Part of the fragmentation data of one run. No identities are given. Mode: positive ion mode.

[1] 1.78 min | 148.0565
* [148.0575, 66.85]
* [142.1639, 5.13]
* [140.0506, 3.24]
* [139.0500, 100.00]
* [127.0394, 3.01]
* [126.0442, 32.15]
* [123.0230, 3.70]
* [117.0380, 7.53]
* [114.0455, 9.65]
* [113.0337, 5.21]
* [105.0359, 8.99]
* [104.0298, 3.24]
* [100.9925, 10.30]
* [97.0067, 3.36]
* [95.0255, 7.68]

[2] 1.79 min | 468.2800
* [468.2780, 26.51]
* [466.1015, 7.65]
* [465.8584, 9.97]
* [451.8721, 10.66]
* [450.8761, 9.97]
* [449.1969, 8.20]
* [430.8864, 22.27]
* [425.2389, 8.06]
* [418.1688, 16.81]
* [410.8389, 12.43]
* [406.9758, 11.07]
* [399.1445, 7.92]
* [392.8282, 15.84]
* [389.1024, 8.61]
* [388.8896, 12.43]
* [382.8452, 10.38]
* [371.1413, 10.66]
* [363.8436, 10.38]
* [357.0239, 9.29]
* [340.8309, 10.11]
* [333.8631, 9.84]
* [312.1468, 9.56]
* [309.1072, 10.79]
* [306.1196, 8.47]
* [303.0052, 15.30]
* [289.0700, 10.11]
* [277.1047, 8.33]
* [266.0909, 13.79]
* [251.0768, 12.71]
* [239.1493, 10.11]
* [232.1684, 7.51]
* [231.1476, 13.39]
* [230.1395, 100.00]
* [229.1463, 9.97]
* [123.0830, 13.39]
* [116.0660, 11.20]

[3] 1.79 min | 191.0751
* [191.0767, 100.00]
* [180.9977, 10.64]
* [174.9816, 13.61]
* [162.0070, 27.22]
* [160.0610, 12.01]
* [143.9933, 12.74]
* [139.8519, 1.36]
* [139.1405, 1.98]
* [120.9805, 8.66]
* [118.9997, 8.54]

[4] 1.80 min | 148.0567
* [148.0570, 48.00]
* [140.0546, 3.09]
* [139.0513, 100.00]
* [126.0434, 16.94]
* [119.0041, 4.76]
* [105.0360, 3.59]
* [104.0300, 7.57]

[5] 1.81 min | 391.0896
* [391.0884, 100.00]
* [389.2447, 12.34]
* [375.1785, 6.87]
* [375.1584, 8.53]
* [372.8956, 10.82]
* [370.8871, 12.98]
* [368.8838, 11.32]
* [354.8920, 53.96]
* [351.1631, 11.45]
* [346.0923, 7.64]
* [345.0887, 16.80]
* [336.8755, 8.01]
* [329.0744, 11.19]
* [318.8661, 10.43]
* [318.8433, 6.87]
* [316.8494, 6.99]
* [299.0768, 34.35]
* [298.0155, 9.03]
* [295.0977, 10.18]
* [293.8669, 8.40]
* [293.1587, 18.44]
* [293.1223, 12.47]
* [278.1036, 16.80]
* [277.0945, 77.25]
* [273.1342, 32.06]
* [263.1130, 6.62]
* [257.0429, 6.87]
* [255.0441, 8.78]
* [251.0787, 38.67]
* [237.0758, 9.29]
* [233.0722, 6.49]
* [207.0561, 20.48]
* [185.0075, 12.34]
* [154.0571, 53.71]
* [145.0187, 12.72]
* [123.1183, 8.65]

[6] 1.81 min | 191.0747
* [191.0763, 100.00]
* [184.9797, 5.33]
* [174.9705, 4.56]
* [166.9724, 7.40]
* [162.0075, 21.86]
* [160.0573, 6.63]
* [155.0689, 6.11]
* [139.0491, 13.43]
* [138.0434, 11.53]
* [120.9838, 6.63]
* [102.9712, 12.05]
* [84.9579, 6.02]

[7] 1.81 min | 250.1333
* [239.1595, 100.00]
* [234.9512, 47.80]
* [233.9610, 32.69]
* [232.9273, 39.50]
* [224.0830, 64.89]
* [221.9156, 48.78]
* [216.9373, 37.08]
* [198.9256, 32.20]
* [191.9397, 63.92]
* [191.0763, 27.81]
* [189.0416, 10.73]
* [183.0899, 45.85]
* [177.8948, 45.36]
* [173.0642, 99.02]
* [133.0847, 33.67]
* [131.0629, 61.47]
* [119.0321, 60.99]
* [89.0640, 65.87]

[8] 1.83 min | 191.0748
* [191.0753, 100.00]
* [185.0202, 2.66]
* [180.0160, 5.80]
* [175.0278, 3.90]
* [174.9739, 6.38]
* [169.0626, 16.77]
* [168.8985, 0.77]
* [166.9879, 3.10]
* [163.2064, 0.66]
* [163.0296, 3.35]
* [162.0541, 2.01]
* [162.0081, 7.07]
* [160.0558, 7.69]
* [159.0977, 2.55]
* [156.9619, 3.06]
* [154.9498, 3.17]
* [150.0157, 1.35]
* [132.0428, 4.48]
* [125.9884, 6.52]
* [114.9710, 3.06]
* [108.0322, 4.59]
* [84.9893, 3.39]
* [84.9605, 3.61]

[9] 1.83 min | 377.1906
* [375.2230, 17.11]
* [374.9002, 25.54]
* [366.6735, 33.03]
* [358.8716, 15.61]
* [357.8707, 30.32]
* [356.8900, 27.03]
* [347.9127, 27.32]
* [341.2352, 40.84]
* [335.1360, 24.62]
* [334.9908, 17.42]
* [332.8922, 19.52]
* [331.0509, 23.12]
* [330.1847, 20.72]
* [323.2252, 16.52]
* [321.8668, 17.11]
* [319.0689, 23.43]
* [309.9010, 30.64]
* [308.9041, 19.21]
* [305.1039, 18.32]
* [299.8980, 27.32]
* [297.8912, 16.52]
* [291.0354, 16.21]
* [279.8824, 35.42]
* [265.1212, 38.75]
* [263.1090, 100.00]
* [252.8701, 27.03]
* [251.9073, 21.62]
* [235.8798, 28.54]
* [219.0767, 23.72]
* [215.0779, 32.13]
* [201.0687, 31.84]
* [194.1181, 21.33]
* [169.0829, 20.12]
* [137.0808, 20.42]
* [101.0598, 26.42]
* [88.0369, 16.52]

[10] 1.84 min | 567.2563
* [556.5149, 21.45]
* [548.0321, 32.71]
* [547.6747, 13.13]
* [547.5284, 100.00]
* [547.2542, 19.57]
* [539.8322, 16.89]
* [512.8820, 27.61]
* [512.7986, 16.09]
* [499.4467, 22.25]
* [490.5157, 22.25]
* [488.8440, 18.49]
* [451.2885, 21.72]
* [447.8614, 18.49]
* [434.1522, 21.98]
* [431.2977, 18.76]
* [429.8412, 31.64]
* [417.0418, 21.72]
* [411.1886, 26.27]
* [410.7415, 22.79]
* [410.1786, 15.28]
* [408.1360, 20.64]
* [400.8470, 14.75]
* [381.9649, 18.76]
* [327.8787, 36.99]
* [326.2120, 12.07]
* [319.9442, 17.96]
* [316.8844, 16.63]
* [308.9810, 19.03]
* [293.3676, 14.48]
* [293.0282, 23.86]
* [262.1342, 17.96]
* [261.1317, 17.70]
* [207.0529, 24.40]
* [197.0564, 26.27]
* [191.0549, 30.83]
* [157.0823, 22.79]

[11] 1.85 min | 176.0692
* [176.0702, 100.00]
* [167.0238, 1.72]
* [166.0631, 1.78]
* [162.0080, 0.84]
* [158.0009, 1.26]
* [157.9755, 0.63]
* [156.9768, 3.15]
* [156.0571, 1.56]
* [154.0569, 18.54]
* [148.0165, 1.06]
* [144.0269, 2.68]
* [141.0447, 1.67]
* [138.9613, 0.85]
* [137.0367, 0.95]
* [134.9389, 1.18]
* [133.9770, 1.86]
* [132.0443, 3.85]
* [130.0434, 2.49]
* [125.0013, 3.22]
* [120.9535, 0.87]
* [116.0054, 1.69]
* [114.0412, 1.53]
* [110.0286, 1.43]
* [94.9673, 1.66]
* [89.0646, 1.66]

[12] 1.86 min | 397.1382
* [352.1355, 11.21]
* [351.1320, 100.00]
* [307.1060, 13.72]
* [263.0789, 9.56]
* [219.0541, 5.63]

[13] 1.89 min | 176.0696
* [176.0697, 100.00]
* [163.0250, 0.99]
* [158.0064, 0.63]
* [156.9817, 0.58]
* [156.0537, 0.60]
* [155.0770, 0.60]
* [154.0570, 18.19]
* [145.0477, 1.02]
* [143.0017, 0.83]
* [141.0512, 1.43]
* [140.9600, 0.94]
* [139.0493, 0.61]
* [133.9817, 0.76]
* [132.0432, 5.15]
* [126.0437, 0.70]
* [125.0026, 0.66]
* [123.0379, 1.06]
* [113.0346, 0.71]
* [100.9914, 0.63]
* [89.0551, 0.62]

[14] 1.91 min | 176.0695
* [176.0702, 100.00]
* [163.0270, 1.06]
* [154.0575, 12.79]
* [141.0489, 1.10]
* [132.0424, 2.32]
* [119.0340, 0.81]

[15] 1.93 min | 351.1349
* [349.1810, 38.72]
* [349.1514, 18.85]
* [343.2065, 10.56]
* [333.0244, 30.15]
* [331.2066, 9.55]
* [321.0146, 14.07]
* [315.8806, 11.44]
* [309.9960, 11.94]
* [307.1459, 51.00]
* [307.1122, 41.22]
* [292.8867, 11.56]
* [288.9239, 11.44]
* [275.9792, 23.88]
* [275.0610, 17.21]
* [273.0603, 10.05]
* [270.9167, 12.69]
* [267.1109, 10.05]
* [263.0794, 76.53]
* [255.0503, 11.94]
* [237.0649, 100.00]
* [236.9459, 8.67]
* [234.9579, 12.32]
* [219.0855, 13.69]
* [219.0528, 87.07]
* [215.0213, 11.06]
* [214.0103, 10.56]
* [209.0897, 12.19]
* [209.0671, 24.64]
* [207.0504, 11.81]
* [193.0665, 9.17]
* [191.0634, 22.50]
* [190.0467, 12.69]
* [183.1141, 8.80]
* [160.9848, 13.57]
* [145.0188, 8.67]
* [134.0573, 9.17]

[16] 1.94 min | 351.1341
* [349.2208, 15.13]
* [349.1518, 34.41]
* [333.0267, 27.03]
* [331.0100, 13.80]
* [330.8875, 27.40]
* [325.1363, 15.88]
* [322.9139, 26.48]
* [317.9419, 18.33]
* [315.1112, 14.93]
* [307.1095, 62.76]
* [307.0789, 17.77]
* [306.1979, 16.07]
* [295.1392, 22.50]
* [295.1060, 19.47]
* [276.9878, 15.32]
* [275.9904, 19.84]
* [274.9822, 14.93]
* [273.0588, 39.69]
* [271.9959, 17.20]
* [263.0724, 16.83]
* [260.0775, 18.53]
* [249.0992, 13.80]
* [242.8468, 16.83]
* [238.0517, 17.20]
* [237.0659, 100.00]
* [234.9471, 29.85]
* [223.0770, 19.66]
* [220.0862, 22.87]
* [219.0534, 64.81]
* [219.0253, 23.62]
* [216.9575, 14.18]
* [215.0177, 32.51]
* [214.9595, 17.96]
* [209.0726, 13.99]
* [189.0464, 18.14]
* [153.0569, 19.09]

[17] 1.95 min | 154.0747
* [154.0752, 100.00]
* [151.0280, 8.20]
* [144.0503, 12.96]
* [144.0293, 10.58]
* [134.9902, 11.82]
* [134.0611, 9.63]
* [133.0178, 19.07]
* [125.0016, 22.97]
* [115.9696, 10.68]
* [115.0060, 7.72]
* [105.0405, 21.45]

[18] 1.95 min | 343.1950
* [343.1941, 100.00]
* [341.1736, 11.41]
* [336.8866, 5.65]
* [327.2063, 7.78]
* [327.1665, 5.55]
* [314.0615, 4.69]
* [307.1464, 23.13]
* [301.1748, 7.25]
* [299.1642, 10.66]
* [296.0818, 6.71]
* [293.0142, 5.86]
* [291.1479, 11.72]
* [281.1675, 20.79]
* [257.1144, 10.02]
* [255.1444, 5.33]
* [229.0703, 6.61]
* [227.0356, 22.71]
* [225.1273, 6.93]
* [220.8772, 7.89]
* [219.1251, 9.28]
* [211.0262, 5.01]
* [209.0698, 4.26]
* [195.0764, 6.82]
* [185.0938, 9.28]
* [181.1092, 18.98]
* [175.8941, 8.85]
* [171.1345, 7.89]
* [164.1077, 13.65]
* [145.0854, 16.63]
* [133.0839, 18.33]
* [131.0730, 21.11]
* [131.0025, 6.93]
* [126.0555, 8.00]
* [113.0608, 12.05]
* [107.0696, 12.37]
* [101.0582, 14.28]

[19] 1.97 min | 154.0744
* [154.0754, 100.00]
* [149.9856, 9.23]
* [135.0221, 13.05]
* [134.9867, 12.65]
* [131.0177, 1.91]
* [125.1664, 3.51]
* [122.0132, 11.24]
* [118.9563, 5.72]
* [115.9670, 8.53]
* [114.0435, 12.45]
* [109.0993, 8.44]
* [105.0419, 7.93]
* [96.0367, 6.73]
* [84.9589, 4.92]

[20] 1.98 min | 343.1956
* [343.1965, 100.00]
* [341.2426, 16.28]
* [341.1875, 12.26]
* [330.9244, 12.89]
* [327.2296, 15.22]
* [327.1974, 21.57]
* [326.9291, 17.33]
* [326.1648, 13.11]
* [323.1551, 9.72]
* [321.0935, 20.51]
* [319.0510, 15.86]
* [308.1797, 32.35]
* [299.9173, 10.15]
* [282.9215, 13.32]
* [281.1574, 16.92]
* [273.9043, 11.41]
* [260.9119, 28.12]
* [254.9270, 12.48]
* [254.8963, 24.73]
* [237.1309, 20.08]
* [227.0411, 30.66]
* [219.0347, 16.06]
* [217.0936, 16.92]
* [211.0332, 18.81]
* [209.0753, 14.79]
* [209.0245, 24.52]
* [175.1033, 17.13]
* [167.0204, 12.89]
* [163.0970, 17.13]
* [158.0911, 18.40]
* [157.0864, 17.33]
* [145.0846, 76.95]
* [133.0822, 13.32]
* [126.0520, 16.28]
* [115.0030, 15.22]
* [101.0601, 50.10]

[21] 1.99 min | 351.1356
* [351.1374, 100.00]
* [349.1806, 5.82]
* [349.1492, 4.85]
* [333.0216, 5.69]
* [332.8867, 5.82]
* [307.1582, 6.23]
* [307.1416, 6.83]
* [307.1089, 14.88]
* [295.8954, 3.80]
* [289.1049, 2.79]
* [287.0423, 3.40]
* [281.0841, 3.97]
* [278.0906, 3.80]
* [274.9863, 3.40]
* [270.1139, 2.86]
* [269.1083, 3.53]
* [267.1167, 3.16]
* [264.0922, 3.63]
* [263.0818, 7.31]
* [259.0885, 2.63]
* [255.0464, 9.26]
* [251.0794, 3.77]
* [250.9026, 3.63]
* [237.0630, 16.19]
* [233.0305, 2.59]
* [220.0637, 2.73]
* [219.0498, 9.05]
* [216.0177, 4.14]
* [209.0683, 4.17]
* [197.0018, 3.97]
* [192.9978, 2.83]
* [191.0577, 12.02]
* [186.8977, 4.51]
* [179.0006, 3.16]
* [173.0471, 2.86]
* [119.0036, 2.79]

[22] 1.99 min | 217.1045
* [217.1042, 100.00]
* [213.0718, 2.94]
* [209.0672, 5.03]
* [205.0650, 6.73]
* [199.9966, 0.64]
* [191.0566, 10.23]
* [189.0394, 2.44]
* [188.9660, 1.24]
* [183.1003, 0.57]
* [180.9426, 2.87]
* [175.0558, 4.17]
* [174.9742, 3.11]
* [169.0738, 6.19]
* [155.0316, 2.23]
* [144.0540, 4.71]
* [115.0205, 2.48]

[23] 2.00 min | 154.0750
* [154.0710, 100.00]
* [151.0423, 26.17]
* [135.0400, 45.75]
* [125.0032, 31.54]
* [109.0656, 29.98]
* [97.0046, 29.66]
* [87.0302, 53.96]

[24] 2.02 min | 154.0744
* [154.0750, 100.00]
* [135.0074, 17.29]
* [134.9856, 32.18]
* [133.9762, 29.54]
* [128.9890, 22.53]
* [116.0164, 24.95]
* [113.1154, 15.32]
* [112.1270, 41.58]
* [105.0360, 5.47]
* [97.0063, 26.05]
* [92.9461, 18.16]

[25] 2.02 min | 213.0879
* [213.0876, 100.00]
* [202.9467, 1.35]
* [202.9252, 2.31]
* [195.1192, 5.18]
* [193.9794, 2.31]
* [193.0438, 2.28]
* [191.9377, 3.73]
* [191.0710, 1.42]
* [183.9789, 2.00]
* [175.1034, 0.83]
* [172.9712, 3.52]
* [169.0615, 3.90]
* [167.0650, 3.21]
* [165.0047, 1.07]
* [164.0126, 3.45]
* [160.0580, 12.99]
* [145.9515, 3.39]
* [145.0545, 2.83]
* [142.9841, 3.14]
* [133.9834, 3.87]

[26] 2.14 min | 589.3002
* [571.2744, 7.12]
* [561.3371, 4.70]
* [548.1914, 6.64]
* [534.0909, 4.78]
* [520.8476, 4.70]
* [513.8034, 5.18]
* [512.2192, 4.29]
* [500.5845, 7.29]
* [496.7863, 7.04]
* [482.4089, 5.75]
* [466.9399, 4.61]
* [436.7360, 4.61]
* [428.0610, 4.37]
* [425.1625, 4.94]
* [420.8419, 8.67]
* [411.0138, 4.78]
* [395.9624, 5.02]
* [375.1525, 6.72]
* [367.1300, 6.40]
* [363.1397, 4.29]
* [360.6903, 6.64]
* [347.0179, 6.56]
* [337.0924, 13.53]
* [335.1962, 4.53]
* [333.8980, 9.15]
* [321.1206, 19.35]
* [319.1171, 6.07]
* [309.1367, 5.67]
* [308.1435, 28.03]
* [307.2463, 8.58]
* [307.1855, 5.26]
* [307.1332, 100.00]
* [304.1350, 6.72]
* [298.2555, 4.86]
* [297.9422, 8.83]
* [237.0680, 5.75]

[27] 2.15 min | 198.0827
* [198.0830, 100.00]
* [193.0384, 0.63]
* [189.0430, 1.57]
* [187.0279, 0.62]
* [177.1070, 0.70]
* [177.0697, 0.66]
* [176.0692, 19.93]
* [175.0656, 0.78]
* [167.0644, 2.78]
* [163.0331, 0.95]
* [155.0645, 1.33]
* [154.0567, 8.69]
* [153.0432, 0.60]
* [146.9446, 0.70]
* [145.0246, 0.73]
* [132.0437, 2.79]
* [131.0003, 0.82]
* [122.0452, 0.78]

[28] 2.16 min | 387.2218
* [387.2226, 100.00]
* [369.1580, 3.19]
* [368.8927, 4.60]
* [366.7948, 3.41]
* [362.6850, 4.19]
* [341.2795, 3.00]
* [327.8561, 4.00]
* [325.1864, 8.53]
* [322.8269, 2.97]
* [305.1383, 2.89]
* [303.1176, 3.67]
* [284.0813, 3.23]
* [281.1596, 4.34]
* [271.9506, 3.97]
* [270.1613, 3.34]
* [270.1006, 2.63]
* [269.1632, 4.67]
* [263.1511, 7.60]
* [250.9381, 2.93]
* [226.1323, 3.23]
* [225.1485, 4.19]
* [224.8638, 3.93]
* [217.0434, 3.04]
* [213.1679, 3.00]
* [207.1262, 3.97]
* [190.1100, 2.97]
* [189.1127, 5.08]
* [177.1111, 4.12]
* [163.0989, 6.52]
* [145.0867, 9.27]
* [139.0694, 3.49]
* [133.0886, 16.69]
* [107.0708, 3.19]
* [101.0575, 6.75]
* [95.0477, 3.30]
* [89.0593, 3.15]

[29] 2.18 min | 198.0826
* [198.0829, 100.00]
* [193.0365, 1.00]
* [189.0419, 0.70]
* [181.0380, 0.83]
* [176.0696, 16.21]
* [175.0280, 1.22]
* [167.0638, 1.06]
* [163.0279, 0.62]
* [154.0575, 8.23]
* [145.0496, 1.19]
* [139.0544, 1.02]
* [132.0434, 2.48]

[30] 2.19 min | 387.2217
* [387.2220, 100.00]
* [385.2898, 9.17]
* [385.2131, 6.93]
* [377.2492, 10.29]
* [371.1870, 8.28]
* [370.8925, 6.60]
* [369.2180, 10.96]
* [368.8771, 9.06]
* [368.2048, 10.40]
* [368.1632, 14.99]
* [350.8564, 12.19]
* [343.1885, 7.50]
* [342.0996, 14.43]
* [332.8685, 6.60]
* [330.9119, 9.73]
* [329.2219, 10.40]
* [325.1777, 7.94]
* [323.9810, 15.66]
* [264.8555, 10.52]
* [232.0824, 9.39]
* [228.1254, 8.84]
* [223.0048, 10.85]
* [207.1246, 19.02]
* [203.0284, 8.61]
* [198.0822, 10.52]
* [195.1234, 8.28]
* [195.0984, 8.61]
* [192.1077, 11.74]
* [166.1040, 7.60]
* [161.0845, 11.52]
* [157.0826, 9.28]
* [145.0802, 14.54]
* [145.0342, 11.52]
* [133.0804, 9.51]
* [119.0726, 10.85]
* [84.0792, 6.82]

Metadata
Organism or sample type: Homo sapiens
Mass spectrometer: maXis
Material: facial skin swab
Extract: ethanol-water 1:1
Clinical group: healthy
Method: C18 reverse phase, ESI positive, maXis
Study: Shiseido skin samples
